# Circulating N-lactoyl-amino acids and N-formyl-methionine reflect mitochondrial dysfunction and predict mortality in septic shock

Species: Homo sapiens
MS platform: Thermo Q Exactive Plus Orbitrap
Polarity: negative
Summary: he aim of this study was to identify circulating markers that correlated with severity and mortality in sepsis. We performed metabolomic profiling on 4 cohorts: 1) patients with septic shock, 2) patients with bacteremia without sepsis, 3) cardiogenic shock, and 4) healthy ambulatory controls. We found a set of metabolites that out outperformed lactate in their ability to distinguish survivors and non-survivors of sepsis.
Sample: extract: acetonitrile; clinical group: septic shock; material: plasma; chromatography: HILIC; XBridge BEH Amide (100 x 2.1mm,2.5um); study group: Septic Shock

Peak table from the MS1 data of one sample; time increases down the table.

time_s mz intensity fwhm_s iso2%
257 110.025 8.6e4 44 -
257 159.056 7.5e4 8 -
257 203.093 7.1e4 12 -
257 302.054 6.6e4 6 -
258 135.068 1.0e6 5 -
258 541.266 7.5e5 7 -
258 304.123 4.8e5 6 -
258 91.051 3.0e5 6 -
258 175.051 1.9e5 11 -
258 115.076 1.8e5 54 -
258 271.155 1.6e5 6 -
258 253.108 1.5e5 6 -
258 452.077 1.2e5 7 -
258 119.045 1.0e5 5 -
258 306.058 9.8e4 12 -
258 329.021 8.8e4 6 -
258 341.079 6.4e4 6 -
258 279.039 6.1e4 7 -
260 379.034 1.1e6 5 -
260 153.031 6.3e5 7 -
260 270.125 5.6e5 9 -
260 392.093 4.0e5 8 -
260 778.236 3.8e5 6 -
260 574.092 3.1e5 6 -
260 414.074 2.9e5 9 -
260 327.024 2.0e5 7 -
260 301.021 2.0e5 9 -
260 340.086 1.8e5 5 -
260 201.088 1.8e5 6 -
260 487.132 1.3e5 6 -
260 356.099 1.3e5 8 -
260 580.112 9.3e4 6 -
260 244.060 9.3e4 6 -
260 417.213 8.3e4 7 -
260 159.030 8.0e4 8 -
260 113.036 7.5e4 41 -
260 634.092 7.3e4 5 -
261 251.114 5.2e5 6 -
261 350.039 1.7e5 8 -
261 143.108 1.4e5 48 -
261 212.002 1.3e5 7 -
261 227.129 9.6e4 11 -
261 168.013 7.8e4 6 -
261 489.178 6.2e4 6 -
261 394.029 6.0e4 6 -
262 175.018 4.6e5 6 -
262 316.121 3.4e5 6 -
262 527.213 3.3e5 7 -
262 131.046 2.2e5 8 -
262 718.190 2.1e5 6 -
262 427.085 1.8e5 8 -
262 124.023 9.6e4 6 -
262 132.900 7.5e4 21 -
262 384.080 6.1e4 6 -
263 254.080 1.1e6 7 30
263 165.077 5.7e5 6 -
263 613.359 4.9e5 6 -
263 263.094 4.2e5 9 -
263 273.952 3.6e5 5 -
263 140.010 3.1e5 8 -
263 139.026 1.9e5 8 -
263 281.099 1.6e5 6 -
263 231.099 1.4e5 7 -
263 303.029 1.4e5 5 -
263 210.044 1.3e5 5 -
263 97.005 1.2e5 10 -
263 262.098 1.2e5 6 -
263 184.073 1.1e5 5 -
263 231.941 1.1e5 6 -
263 315.125 1.0e5 5 -
263 305.034 9.8e4 5 -
263 312.109 8.5e4 5 -
263 510.230 6.3e4 7 -
263 389.021 5.8e4 5 -
264 217.053 1.1e6 12 -
264 154.062 7.6e5 7 15
264 280.071 5.7e5 6 -
264 89.052 5.2e5 8 -
264 207.087 3.8e5 5 -
264 216.056 3.0e5 10 -
264 247.063 2.9e5 8 -
264 147.066 2.5e5 18 -
264 376.200 2.1e5 7 -
264 200.104 2.1e5 11 -
264 282.068 1.7e5 6 -
264 96.021 1.5e5 8 -
264 322.077 1.4e5 6 -
264 300.039 1.2e5 9 -
264 269.140 1.1e5 6 -
264 184.013 1.1e5 8 -
264 114.092 1.0e5 5 -
264 112.999 1.0e5 21 -
264 220.063 9.8e4 11 -
264 246.067 7.5e4 13 -
266 197.808 9.4e5 6 -
266 143.071 8.6e5 7 -
266 195.811 7.4e5 6 -
266 199.805 4.9e5 7 -
266 303.072 4.7e5 6 -
266 144.030 3.4e5 6 -
266 165.005 2.4e5 8 -
266 252.065 2.3e5 6 -
266 240.975 2.0e5 7 -
266 286.039 1.7e5 7 -
266 116.072 1.6e5 6 -
266 150.023 1.4e5 6 -
266 201.054 1.4e5 7 -
266 152.058 1.2e5 5 -
266 318.100 8.6e4 17 -
266 307.090 8.1e4 5 -
266 299.045 7.0e4 18 -
267 195.064 4.2e5 6 -
267 174.077 3.7e5 6 -
267 267.124 2.3e5 8 -
267 212.091 2.0e5 6 -
267 190.018 2.0e5 6 -
267 131.084 1.5e5 7 -
267 233.026 1.4e5 6 -
267 194.906 9.6e4 20 -
267 225.113 8.9e4 13 -
267 229.119 8.4e4 5 -
267 211.073 7.9e4 8 -
267 74.962 7.4e4 12 -
267 176.994 7.3e4 6 -
267 311.083 6.7e4 6 -
268 83.025 9.3e5 20 -
268 346.089 8.2e5 7 -
268 92.928 6.7e5 10 -
268 128.072 6.2e5 7 -
268 379.100 5.6e5 11 -
268 212.024 3.7e5 6 -
268 309.086 2.5e5 6 -
268 219.078 2.4e5 10 -
268 172.062 2.4e5 5 -
268 208.935 1.3e5 8 -
268 146.082 1.2e5 11 -
268 259.130 1.2e5 5 -
268 118.970 1.0e5 11 -
268 172.958 8.9e4 10 -
268 336.061 8.2e4 5 -
268 96.922 7.8e4 8 -
268 277.083 7.4e4 10 -
268 201.027 7.0e4 8 -
269 116.973 2.6e5 11 -
269 305.018 2.1e5 5 -
269 363.081 1.9e5 5 -
269 180.029 9.1e4 6 -
269 300.084 5.8e4 5 -
270 94.925 5.2e5 10 -
270 381.152 3.8e5 5 -
270 152.996 3.4e5 7 -
270 218.020 2.0e5 5 -
270 309.100 1.9e5 10 -
270 280.104 9.6e4 7 -
270 306.041 6.8e4 6 -
270 87.020 6.6e4 41 -
270 196.048 6.4e4 14 -
272 311.116 1.0e6 6 -
272 133.051 9.4e5 6 -
272 83.025 9.0e5 17 -
272 248.083 4.4e5 7 42
272 84.951 3.2e5 14 -
272 187.073 3.2e5 6 -
272 96.970 3.2e5 34 -
272 380.137 3.1e5 7 -
272 282.006 3.0e5 6 -
272 304.044 2.5e5 6 -
272 211.083 2.3e5 8 -
272 220.083 2.1e5 10 -
272 252.089 1.8e5 6 -
272 180.043 1.6e5 4 -
272 293.105 1.2e5 5 -
272 220.029 1.1e5 10 -
272 275.071 9.6e4 6 -
272 230.013 8.8e4 21 -
272 379.141 8.5e4 6 -
272 320.117 8.3e4 13 -
272 317.052 7.5e4 5 -
272 276.091 7.2e4 8 -
272 200.986 6.9e4 19 -
272 231.068 6.7e4 8 -
272 157.051 6.6e4 25 -
272 254.039 6.5e4 6 -
272 100.946 6.1e4 19 -
272 137.892 5.9e4 14 -
272 320.172 5.8e4 7 -
273 283.078 9.2e5 7 -
273 137.036 5.9e5 6 -
273 102.056 5.7e5 7 -
273 74.025 5.6e5 11 -
273 100.077 3.7e5 7 -
273 255.035 3.4e5 6 -
273 556.148 3.1e5 9 -
273 153.019 2.7e5 5 -
273 233.057 2.6e5 7 -
273 111.009 2.5e5 6 -
273 206.002 2.3e5 5 -
273 369.134 2.2e5 5 -
273 126.056 2.2e5 7 -
273 201.088 1.9e5 6 -
